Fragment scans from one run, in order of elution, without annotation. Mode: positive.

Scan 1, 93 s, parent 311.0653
108.0441 7
112.0206 8
116.0679 7
120.0810 9
133.0510 9
136.0402 6
137.0571 6
138.0363 6
140.0160 100
141.0179 7
149.0058 20
149.0713 6
152.0747 9
162.0184 17
166.0315 96
167.0162 13
167.0359 7
173.1274 6
178.0023 6
178.0485 19
179.0485 6
182.0262 24
184.0375 6
190.0179 18
194.0254 8
196.0581 6
202.0488 7
205.9917 6
208.0415 79
226.0418 9
250.0704 7
267.1454 5
271.0736 8
279.0396 10
297.0521 6
309.1285 6

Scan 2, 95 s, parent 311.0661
108.0456 5
109.0500 4
123.0952 5
131.0714 4
133.0521 7
136.0406 6
136.0784 5
138.0538 5
140.0161 98
141.0215 4
142.0297 4
149.0057 14
152.0730 5
162.0208 4
166.0312 100
167.0136 9
178.0521 10
180.0521 5
181.0719 5
182.0265 26
190.0168 7
194.0250 9
196.0589 11
207.1131 5
208.0423 58
209.0480 5
209.0710 6
229.0586 4
232.0586 9
235.0499 7
249.9786 4
279.0398 14
297.0461 5
309.1793 5

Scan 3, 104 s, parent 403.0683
129.1004 13
136.0378 10
136.0740 14
139.0493 8
140.0157 100
141.0196 18
157.1294 10
159.1203 9
165.0557 10
166.0330 50
167.0330 15
172.0592 12
182.0260 27
183.0309 9
184.9885 11
190.0209 12
196.0601 12
203.0022 11
204.0618 9
208.0417 35
211.1125 16
218.0402 9
219.0417 10
220.0220 8
221.0126 16
222.0150 8
225.1673 10
226.0429 9
226.1198 8
229.1228 9
239.0214 39
257.0309 21
309.0452 9
319.0311 9
383.0730 10
385.1465 10

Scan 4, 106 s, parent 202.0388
71.0912 12
105.0355 10
110.9732 11
112.0753 9
119.0470 9
122.0388 9
123.0438 100
129.0177 10
130.9791 12
131.9718 13
132.9948 9
137.0549 10
140.9238 12
147.9835 21
148.9919 15
151.0054 17
154.9445 13
154.9969 10
156.0465 11
160.9901 35
161.9937 12
163.0012 10
164.0359 10
166.1275 10
169.0145 10
173.1039 10
173.9994 10
174.1384 10
175.0077 11
176.0031 10
179.0019 33
180.0609 11
181.0438 10
184.9909 27
193.0105 11
197.0544 12

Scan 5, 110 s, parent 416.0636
118.0872 25
123.0449 49
136.0408 20
143.1166 29
147.0430 53
161.0890 19
178.0499 23
180.0542 21
182.9746 16
183.1100 15
189.0852 16
192.9955 17
194.9738 33
200.9771 17
202.9996 27
208.0261 23
218.0404 34
218.9720 20
219.0434 27
221.0151 27
221.0921 20
226.0400 20
227.1074 19
236.9840 100
239.0246 28
246.9787 30
250.9650 31
254.9930 50
270.0257 17
323.0044 18
329.0041 21
334.7169 16
341.0074 34
365.0095 16
383.0199 54
401.0245 21

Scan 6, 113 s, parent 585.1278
142.0113 13
178.0448 14
182.0535 18
187.1041 17
196.0887 14
203.0005 28
220.2139 15
221.0129 57
239.0217 100
240.0263 37
255.0004 14
255.1528 14
257.0334 51
282.0230 14
298.0984 13
308.1480 13
313.2388 13
315.0618 14
335.0654 49
341.2164 14
342.0548 13
355.0806 13
365.0667 16
380.2008 13
383.0794 29
383.6737 13
384.0672 15
389.0760 14
403.0675 92
404.0725 17
405.0891 17
418.0963 24
421.0782 48
422.0911 17
441.2158 13
488.7561 15

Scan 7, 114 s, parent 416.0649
120.0784 17
123.0449 65
136.0391 22
147.0432 19
168.0658 14
173.1289 22
177.1023 17
178.0518 26
179.0567 13
194.9740 23
203.0035 24
208.9550 14
211.0029 16
211.9771 16
218.0413 95
218.9711 14
219.0435 45
221.0132 15
226.0406 21
230.9876 14
234.9888 27
236.9850 100
239.0209 43
240.0352 14
246.9790 29
254.9949 53
257.0299 18
298.9983 14
311.1350 14
328.0024 20
329.0058 20
340.0091 13
341.0092 39
383.0208 41
399.1501 14
401.0323 22

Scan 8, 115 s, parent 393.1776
136.0387 35
137.0426 5
152.0702 6
178.0496 93
179.0522 11
196.0598 100
197.0632 11

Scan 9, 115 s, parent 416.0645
120.0814 37
123.0431 86
129.1043 19
136.0374 23
143.1189 25
144.0833 25
147.0435 31
166.0890 25
178.0478 29
192.9971 20
202.0029 20
208.0288 39
218.0421 88
218.9729 26
219.0462 28
221.0100 30
223.0578 21
225.1167 22
226.0364 19
233.1162 18
234.9918 18
236.9854 100
239.0225 38
245.0034 18
250.9644 20
254.9950 59
257.0329 35
258.0056 27
270.0303 40
281.0491 20
285.1579 21
339.0252 23
341.0132 51
365.0069 30
383.0236 62
416.0604 21

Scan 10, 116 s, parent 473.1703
123.0425 9
136.0383 8
142.1220 100
143.1260 14
148.0369 6
163.0388 8
165.0534 16
171.0751 5
178.0502 20
181.0340 5
188.0679 6
193.0357 5
195.0115 16
196.0596 38
197.0055 6
197.0609 5
198.0592 5
202.0379 6
211.1040 6
226.0362 5
239.0230 12
246.0748 6
249.9785 6
250.0446 6
257.0320 7
264.0900 9
267.9884 6
276.0459 14
276.0817 43
393.1770 19
396.0173 8
397.0255 5
403.0760 6
414.0239 7
437.0379 6
473.1736 13

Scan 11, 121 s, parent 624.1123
393.9688 5
477.9892 6
540.0049 13
622.0283 100

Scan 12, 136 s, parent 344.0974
113.0749 7
120.0438 9
127.0862 7
129.1001 7
133.0836 5
135.0314 9
136.0465 5
136.0775 11
141.1007 11
148.0392 100
149.0429 9
151.0406 7
152.0710 7
160.0431 5
161.0452 7
166.0505 53
167.0552 10
172.0332 6
185.1021 5
186.1250 8
192.8538 5
194.0436 7
195.0386 8
196.0385 5
207.9935 6
213.0298 5
229.0776 6
232.0586 6
236.1247 5
240.1100 5
264.9804 5
266.0622 6
298.0468 6
298.1451 6
299.1665 7
342.1754 5

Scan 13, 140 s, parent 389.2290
74.8983 8
98.0650 8
129.1040 13
136.0395 33
137.0580 17
138.0637 17
146.0258 14
157.0796 9
159.0940 15
169.0990 13
170.0574 11
178.0494 100
179.0709 25
190.0841 8
195.0876 71
196.0607 44
196.0867 12
197.0848 10
197.1276 14
199.0894 8
201.1310 9
210.0796 14
220.1430 8
234.1009 8
239.0861 11
242.1461 10
253.9729 8
257.1282 8
269.1219 9
273.0262 9
282.0453 12
323.0164 8
328.1164 10
334.1024 8
371.0857 10
375.1633 9

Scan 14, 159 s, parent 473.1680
111.0738 6
115.0514 5
120.0819 4
124.0752 6
124.1109 13
136.1028 5
138.0896 5
140.0215 6
140.1080 5
141.1032 4
142.0848 5
142.1223 100
143.1248 16
143.1476 5
146.0344 4
151.0379 5
163.0347 4
199.0756 6
217.1139 6
217.1324 5
244.0927 7
274.1113 4
338.0198 4
393.1776 21
394.1892 5
395.1714 10
413.1353 5
455.1461 8
470.2475 4
473.1718 19

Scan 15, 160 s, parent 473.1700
110.0710 4
120.0797 4
124.1100 7
138.0932 6
140.1076 6
142.1217 100
143.1263 9
226.0622 4
393.1788 18
395.1729 8
455.1425 7
473.1710 15

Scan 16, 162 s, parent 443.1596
99.0774 4
110.0959 21
126.0912 5
128.1066 100
129.0605 4
129.1085 12
142.0834 4
146.0341 6
148.0357 6
206.0582 6
224.0671 7
234.0499 5
242.1188 6
252.0667 7
282.0941 5
307.1405 6
379.1614 57
380.1669 8
381.1605 24
382.1683 5
443.1620 5

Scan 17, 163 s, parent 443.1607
110.0965 14
128.1068 100
129.1091 7
130.0483 4
146.0358 7
224.0681 6
234.0503 5
252.0639 9
254.0613 4
379.1618 46
380.1640 11
381.1589 13

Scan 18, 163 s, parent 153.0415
66.0214 8
107.9164 6
107.9742 5
108.0452 100
108.0858 6
108.1271 7
113.9665 8
124.0395 9
135.0285 9
136.0376 56
136.0634 11
137.0874 7
138.0760 10
153.0378 7

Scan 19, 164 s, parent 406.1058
120.0792 8
129.1055 5
136.0389 7
136.0766 8
140.0157 47
141.0210 8
141.0619 5
149.0060 14
159.0731 5
160.0375 5
164.1056 20
166.0313 57
167.0176 7
167.0346 9
176.0341 8
182.0262 9
184.0410 10
189.0407 8
190.0480 20
194.1155 6
196.0386 5
200.1386 6
202.0845 5
206.0421 5
207.0492 9
208.0419 100
208.1067 5
209.0447 10
212.1271 14
213.0881 6
222.0849 5
225.0647 9
230.1389 25
231.1436 6
323.1958 26
371.2188 11

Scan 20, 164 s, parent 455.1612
122.0970 11
124.1111 4
140.1067 100
141.1102 10
142.1219 50
391.1631 49
392.1646 10
393.1700 16

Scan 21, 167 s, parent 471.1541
96.0445 4
110.0949 16
138.0910 100
139.0934 9
142.1220 7
154.0859 5
156.1011 12
183.1107 7
224.0656 5
317.1252 5
329.1268 10
331.1237 4
371.1351 10
389.1469 65
390.1498 16
391.1429 25
407.1556 26
408.1579 5

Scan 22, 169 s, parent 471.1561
96.0447 4
110.0955 9
138.0906 100
139.0944 9
156.1002 12
157.1047 4
183.1115 6
317.1238 8
329.1251 7
371.1349 11
372.1374 4
389.1470 50
390.1490 9
391.1442 18
407.1569 25
408.1585 6
409.1525 8

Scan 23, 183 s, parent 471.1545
123.0438 12
138.0909 22
154.0858 19
156.1008 7
165.0538 14
222.1123 100
236.1264 9
293.1854 6
389.1454 12
407.1524 7

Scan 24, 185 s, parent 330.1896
95.0836 26
120.0788 43
123.0801 45
136.0404 16
136.0743 36
139.0844 16
143.0720 18
143.9952 18
144.1003 42
147.0423 18
147.0789 19
151.0741 63
153.0526 25
162.0524 20
164.1147 21
167.0817 17
171.1466 29
171.9883 100
172.9866 17
176.0691 18
178.0484 17
184.0402 23
186.1672 20
188.0652 17
198.0571 23
204.1329 17
214.0002 23
253.1031 17
294.0659 28
295.0540 19
311.0654 18
311.1023 17
312.1272 19
314.0686 23
328.1614 19
330.1888 53

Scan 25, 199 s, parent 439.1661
124.1119 100
125.1159 12
129.1016 4
142.0855 5
142.1220 86
143.1252 6
169.1325 14
206.0585 6
209.1644 16
224.0700 6
252.0638 7
287.1515 12
313.1688 9
359.1707 7
375.1667 43
376.1730 12
377.1653 12

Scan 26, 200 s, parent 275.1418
95.0484 14
102.0918 20
103.0941 20
109.0406 17
110.0714 22
112.0214 17
113.0255 20
128.0523 100
129.0549 23
135.0300 20
136.0382 20
138.0937 30
143.1165 23
146.0632 23
154.0526 14
162.1067 14
166.0173 13
174.0577 88
175.0567 17
176.0504 14
185.0750 19
200.0855 19
202.0836 19
213.0579 21
213.0942 16
214.0932 14
215.0640 23
216.0991 16
219.1149 13
223.1704 13
229.1387 13
232.1161 13
257.0759 17
258.0765 31
258.1100 21
259.1061 16

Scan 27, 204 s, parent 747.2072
142.1227 100
143.1261 9
423.1695 6
425.1675 4
441.1792 6
503.1373 14
504.1397 4
505.1321 5
521.1464 5
699.2026 6
701.1989 6
729.1967 5
747.2063 41

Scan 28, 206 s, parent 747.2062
142.1220 100
143.1258 4
359.1597 4
373.1508 4
375.1637 6
423.1716 5
441.1819 6
443.1937 5
503.1350 15
504.1429 7
699.2036 11
729.2122 4
730.2050 7
745.4166 4
747.2111 24

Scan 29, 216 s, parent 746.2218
122.0583 17
126.1275 100
127.1316 13
160.0433 19
166.0502 10
174.0555 12
177.0536 16
189.0689 16
226.0798 22
229.0648 10
277.0981 11
285.0193 11
311.1017 44
323.1074 38
338.1096 12
339.0944 12
349.0859 24
359.1736 41
361.1648 8
366.1085 18
441.1344 9
457.1497 95
458.1520 18
459.1472 18
529.1761 18
546.2050 9
553.1700 27
554.1759 14
555.1633 9
571.1777 33
572.1841 14
573.1765 15
635.1783 8
682.2195 29
684.2202 11
746.2125 10

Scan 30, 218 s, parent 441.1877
126.1299 100
127.1316 51
171.1492 6
211.1807 11
289.1680 6
377.1859 71
378.1885 30
379.1830 37
380.1845 6

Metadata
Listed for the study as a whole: Homo sapiens, Rattus norvegicus
Mass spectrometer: maXis
Preparation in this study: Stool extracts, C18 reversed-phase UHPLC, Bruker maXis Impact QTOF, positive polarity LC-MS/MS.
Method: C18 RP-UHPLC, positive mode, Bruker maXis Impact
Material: stool
Study: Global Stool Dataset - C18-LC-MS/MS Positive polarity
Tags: Stool
